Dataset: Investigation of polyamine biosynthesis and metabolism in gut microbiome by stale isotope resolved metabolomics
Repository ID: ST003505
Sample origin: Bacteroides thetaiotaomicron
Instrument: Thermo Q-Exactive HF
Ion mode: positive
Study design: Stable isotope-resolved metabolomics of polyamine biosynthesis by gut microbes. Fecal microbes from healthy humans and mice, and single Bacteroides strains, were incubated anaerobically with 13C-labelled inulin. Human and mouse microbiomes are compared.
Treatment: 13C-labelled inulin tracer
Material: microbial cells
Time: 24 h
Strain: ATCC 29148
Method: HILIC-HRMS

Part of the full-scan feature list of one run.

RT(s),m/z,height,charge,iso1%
409,385.2552,2.6e5,-,-
410,118.1754,7.2e5,-,-
410,204.0977,5.8e5,-,-
410,487.1778,3.7e5,1,27
410,460.2329,8.4e5,1,24
410,118.0145,5.3e5,-,-
410,341.1563,4.0e5,-,-
411,119.0834,8.5e5,-,-
411,610.2822,4.3e5,-,-
411,202.0820,4.0e5,-,-
411,287.1428,3.3e5,-,-
411,375.2057,2.4e5,-,-
412,118.0912,1.9e6,-,-
412,331.2335,5.0e5,1,24
412,118.0748,2.7e5,-,-
412,112.0507,1.5e6,-,-
413,454.3019,3.4e5,1,35
413,334.1604,5.6e5,-,-
414,118.0940,9.3e5,-,-
414,117.9978,4.0e5,-,-
414,411.2344,3.8e5,-,-
414,123.1031,2.3e5,-,-
414,456.4235,1.8e6,-,-
414,170.0922,1.5e6,1,9
414,120.0906,1.3e6,-,-
414,118.1589,1.3e6,-,-
414,371.2283,8.9e5,-,-
414,117.7157,5.6e5,-,-
414,118.4585,5.3e5,-,-
414,356.2175,5.0e5,-,-
416,119.0833,1.1e6,-,-
416,486.3108,3.0e5,-,-
416,200.1028,2.3e5,-,-
417,198.1235,6.8e5,-,-
417,318.1656,5.2e5,-,-
417,235.1649,3.0e5,-,-
417,529.2972,2.6e5,-,-
417,152.0566,2.0e6,-,-
417,243.1575,1.1e6,-,-
417,414.2705,2.2e5,-,-
